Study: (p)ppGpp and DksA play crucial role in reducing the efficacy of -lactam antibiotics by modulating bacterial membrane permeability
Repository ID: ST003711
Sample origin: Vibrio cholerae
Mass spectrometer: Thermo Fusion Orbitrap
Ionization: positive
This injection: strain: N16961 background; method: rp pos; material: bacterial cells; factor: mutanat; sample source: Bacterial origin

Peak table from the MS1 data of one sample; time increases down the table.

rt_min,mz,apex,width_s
9.80,225.1849,1.2e4,21
9.80,202.0331,1.1e4,35
9.80,197.0177,9.4e3,11
9.80,319.1904,8.7e3,20
9.83,314.3054,2.4e4,7
9.83,187.1117,1.9e4,23
9.83,148.9758,1.0e4,23
9.86,253.1409,3.9e4,9
9.86,371.1628,1.3e4,39
9.86,173.0961,1.1e4,9
9.86,163.0390,1.1e4,23
9.89,385.7245,4.5e4,39
9.89,231.1372,1.5e4,9
9.89,329.1723,1.3e4,25
9.89,151.0452,1.2e4,57
9.89,123.1169,1.0e4,37
9.89,185.0809,9.4e3,11
9.89,125.0598,8.2e3,20
9.92,205.1587,3.5e4,25
9.92,372.2744,2.6e4,5
9.92,398.2304,2.4e4,11
9.92,395.3132,2.1e4,12
9.92,791.4804,1.9e4,51
9.92,793.4970,1.4e4,30
9.92,735.4957,1.1e4,11
9.92,495.4411,1.1e4,34
9.92,241.1799,9.7e3,23
9.92,365.1055,8.5e3,11
9.94,762.5026,3.6e4,36
9.94,534.4855,2.9e4,28
9.94,225.1851,2.5e4,7
9.94,293.2100,2.1e4,14
9.94,669.4461,2.0e4,55
9.94,463.4734,2.0e4,7
9.94,737.0056,1.7e4,28
9.94,297.0825,1.5e4,43
9.94,357.3000,1.3e4,9
9.94,339.2894,1.3e4,12
9.94,304.2298,9.4e3,23
9.94,724.5210,8.5e3,30
9.94,123.0805,7.8e3,14
9.97,209.1536,4.1e4,9
9.97,371.3267,4.0e4,7
9.97,678.5069,3.8e4,43
9.97,289.1410,3.5e4,9
9.97,331.1887,1.8e4,11
9.97,335.2195,1.6e4,18
9.97,374.3265,1.6e4,11
9.97,320.3160,1.3e4,41
9.97,191.1794,1.1e4,12
9.97,693.4710,9.0e3,21
10.00,299.1616,3.4e4,11
10.00,247.1695,2.9e4,14
10.00,267.1956,1.8e4,12
10.00,193.1223,1.5e4,9
10.00,285.1851,1.1e4,18
10.03,257.1511,3.8e4,9
10.03,381.2611,3.7e4,11
10.03,413.3240,2.7e4,7
10.03,213.1849,2.6e4,50
10.03,227.2005,2.4e4,50
10.03,369.2975,2.4e4,7
10.03,370.2512,2.3e4,48
10.03,376.3057,2.2e4,7
10.03,508.3396,1.8e4,7
10.06,457.3500,3.5e4,9
10.06,372.7282,1.9e4,25
10.06,540.4472,1.8e4,7
10.06,321.2063,1.8e4,28
10.06,656.4265,1.6e4,28
10.06,595.9198,1.4e4,11
10.06,199.0941,1.3e4,60
10.06,808.4352,1.2e4,14
10.06,801.4368,1.1e4,27
10.06,732.5177,1.0e4,18
10.09,275.2007,3.7e4,34
10.09,573.9067,1.8e4,16
10.09,736.5031,1.7e4,23
10.09,788.5183,1.5e4,48
10.09,304.2304,1.4e4,18
10.09,785.4630,1.2e4,50
10.09,257.1359,1.1e4,73
10.09,818.4628,1.1e4,32
10.09,392.2876,1.1e4,55
10.09,313.1987,9.5e3,7
10.12,340.3574,4.6e4,18
10.12,745.4981,4.3e4,48
10.12,728.4835,3.7e4,21
10.12,251.2006,3.3e4,11
10.12,279.2319,2.5e4,9
10.12,715.4526,1.6e4,37
10.12,768.5420,1.5e4,14
10.12,765.4653,1.4e4,14
10.12,273.1852,1.3e4,43
10.12,722.5492,1.3e4,32
10.12,257.2111,1.2e4,18
10.12,267.0327,1.2e4,84
10.12,305.2113,1.0e4,21
10.15,259.1904,2.2e4,20
10.15,551.8938,2.0e4,16
10.15,298.3468,1.9e4,11
10.15,320.2924,1.8e4,7
10.15,312.1966,1.7e4,43
10.15,798.5343,1.4e4,60
10.15,400.2418,1.3e4,25
10.18,265.1772,3.2e4,11
10.18,300.2897,2.7e4,14
10.18,272.2041,2.3e4,34
10.18,554.3714,1.4e4,7
10.18,778.5600,1.2e4,14
10.18,144.1383,9.2e3,18
10.21,181.0495,4.5e4,7
10.21,353.1080,4.1e4,7
10.21,767.5626,3.7e4,41
10.21,352.2482,3.4e4,7
10.21,792.5753,2.8e4,48
10.21,723.5185,2.2e4,36
10.21,261.1851,1.9e4,16
10.21,317.2113,1.6e4,43
10.21,214.2165,1.5e4,12
10.21,206.1023,1.3e4,21
10.24,207.1743,4.5e4,20
10.24,388.3421,3.9e4,7
10.24,475.2971,3.4e4,12
10.24,521.4564,2.6e4,44
10.24,529.8805,2.4e4,11
10.24,303.1957,1.6e4,64
10.24,527.4029,1.3e4,11
10.24,375.2168,1.2e4,9
10.24,366.3731,1.2e4,7
10.27,647.4647,4.6e4,46
10.27,150.1125,4.5e4,105
10.27,797.5307,3.3e4,55
10.27,532.3580,1.4e4,9
10.27,776.5514,1.3e4,46
10.27,729.5232,1.3e4,14
10.27,540.5353,1.2e4,37
10.27,734.5338,1.2e4,25
10.27,589.5187,1.2e4,66
10.27,295.1878,1.2e4,7
10.27,325.2376,1.1e4,25
10.27,130.1591,1.0e4,16
10.30,195.1743,3.7e4,9
10.30,315.1956,3.3e4,5
10.30,417.1393,2.8e4,9
10.30,401.1670,2.7e4,9
10.30,177.1638,2.5e4,11
10.30,505.3899,1.8e4,11
10.30,285.1852,1.8e4,9
10.30,510.3449,1.4e4,11
10.30,395.2768,1.4e4,11
10.30,375.2869,1.1e4,7
10.33,383.7653,2.8e4,46
10.33,408.3086,2.7e4,7
10.33,507.8673,2.6e4,14
10.33,289.2163,2.5e4,23
10.33,354.3730,2.4e4,21
10.33,399.7401,2.4e4,36
10.33,485.8542,2.2e4,11
10.33,539.2616,1.6e4,9
10.33,273.2425,1.0e4,14
10.33,763.5073,8.7e3,9
10.36,537.5353,3.9e4,43
10.36,556.5299,3.6e4,18
10.36,253.2157,3.2e4,23
10.36,357.2612,3.2e4,7
10.36,313.2349,2.5e4,12
10.36,256.2999,2.5e4,5
10.36,335.2793,1.7e4,12
10.36,444.4048,1.7e4,12
10.36,488.3323,1.3e4,7
10.36,256.2352,1.1e4,7
10.39,484.3846,3.8e4,11
10.39,428.2677,3.4e4,11
10.39,401.2875,3.1e4,9
10.39,445.3137,3.1e4,7
10.39,775.5485,2.8e4,70
10.39,489.3399,2.8e4,9
10.39,440.3584,2.7e4,11
10.39,533.3660,2.5e4,9
10.39,396.3320,1.9e4,12
10.39,738.0126,1.7e4,32
10.39,325.1774,1.6e4,34
10.39,463.8411,1.5e4,12
10.39,702.4682,1.3e4,14
10.39,751.5369,1.3e4,36
10.39,273.2213,1.3e4,12
10.39,237.2213,9.3e3,23
10.39,148.9758,8.0e3,11
10.42,358.3679,4.5e4,9
10.42,572.4367,3.6e4,9
10.42,528.4108,3.0e4,9
10.42,616.4634,2.6e4,11
10.42,577.3925,2.6e4,11
10.42,660.4894,2.5e4,9
10.42,457.2563,2.1e4,12
10.42,621.4181,2.1e4,9
10.42,300.2897,1.7e4,7
10.42,451.8049,1.7e4,9
10.42,765.4645,1.7e4,23
